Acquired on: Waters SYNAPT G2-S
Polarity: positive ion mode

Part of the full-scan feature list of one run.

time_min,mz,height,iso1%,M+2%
15.89,663.447,1.3e2,-,-
15.90,693.174,3.6e2,-,-
15.90,834.246,3.3e2,-,-
15.90,212.239,2.7e2,-,-
15.92,762.214,2.4e2,-,-
15.92,439.170,1.9e2,-,-
15.92,658.513,1.3e2,-,-
15.94,268.300,4.5e2,-,-
15.94,165.112,2.9e2,-,-
15.94,148.087,2.8e2,-,-
15.94,125.107,1.7e2,-,-
15.94,173.078,1.4e2,-,-
15.95,782.147,1.5e2,-,-
15.95,341.014,1.4e2,-,-
15.97,376.355,2.4e2,-,-
15.97,705.135,2.0e2,-,-
15.97,615.452,1.8e2,-,-
15.97,269.302,1.8e2,-,-
15.97,247.164,1.7e2,-,-
15.97,177.113,1.6e2,-,-
15.99,230.139,3.2e2,-,-
15.99,429.238,3.0e2,-,-
15.99,241.269,2.8e2,-,-
15.99,178.873,1.8e2,-,-
15.99,375.098,1.5e2,-,-
16.01,125.028,3.9e2,-,-
16.01,612.189,2.7e2,-,-
16.01,835.242,2.6e2,-,-
16.01,516.538,2.5e2,-,-
16.01,209.154,1.9e2,-,-
16.01,570.456,1.6e2,-,-
16.01,413.264,1.4e2,-,-
16.02,258.278,2.9e2,-,-
16.02,165.113,2.3e2,-,-
16.02,753.226,1.6e2,-,-
16.04,780.150,3.0e2,-,-
16.04,693.180,3.0e2,-,-
16.04,706.128,2.3e2,-,-
16.04,346.309,2.2e2,-,-
16.04,430.242,1.3e2,-,-
16.06,711.208,4.3e2,-,-
16.06,613.186,1.4e2,-,-
16.09,175.133,3.0e2,-,-
16.09,402.408,1.4e2,-,-
16.09,708.127,1.3e2,-,-
16.11,751.222,3.2e2,-,-
16.11,213.112,2.6e2,-,-
16.11,112.896,2.4e2,-,-
16.11,297.145,1.7e2,-,-
16.11,707.129,1.5e2,-,-
16.13,694.173,2.3e2,-,-
16.13,181.170,2.0e2,-,-
16.13,800.239,1.9e2,-,-
16.13,762.216,1.8e2,72,-
16.13,664.454,1.3e2,-,-
16.15,226.179,3.6e2,-,-
16.15,103.075,1.9e2,-,-
16.15,731.141,1.5e2,-,-
16.15,153.138,1.4e2,-,-
16.17,170.132,1.5e2,-,-
16.19,388.393,3.2e2,-,-
16.19,779.152,3.0e2,-,-
16.19,570.594,2.0e2,-,-
16.19,159.008,1.9e2,-,-
16.19,800.260,1.6e2,-,-
16.19,614.182,1.5e2,-,-
16.19,144.102,1.5e2,-,-
16.21,781.153,3.3e2,-,-
16.22,705.128,3.5e2,-,-
16.22,173.080,1.6e2,-,-
16.22,182.999,1.3e2,-,-
16.24,199.180,2.8e2,-,-
16.24,705.136,1.8e2,-,-
16.24,659.476,1.7e2,-,-
16.26,165.116,2.1e2,-,-
16.26,192.137,1.4e2,-,-
16.26,732.137,1.4e2,-,-
16.27,326.377,3.8e2,-,-
16.27,835.246,1.8e2,-,-
16.27,335.342,1.8e2,-,-
16.29,687.209,2.6e2,-,-
16.29,780.145,2.3e2,70,-
16.31,712.209,1.6e2,-,-
16.33,779.141,3.1e2,67,50
16.33,688.191,2.6e2,-,-
16.33,209.153,2.5e2,-,-
16.33,209.174,1.6e2,-,-
16.34,226.011,3.3e2,-,-
16.34,688.203,2.6e2,-,-
16.34,707.134,1.8e2,-,-
16.34,125.020,1.6e2,-,-
16.34,160.046,1.5e2,-,-
16.36,348.325,3.8e2,-,-
16.36,149.024,3.2e2,-,-
16.38,753.233,2.0e2,-,-
16.38,663.452,1.9e2,-,-
16.42,710.212,4.2e2,-,-
16.42,800.248,4.0e2,-,-
16.42,165.113,2.5e2,-,-
16.42,415.037,1.5e2,-,-
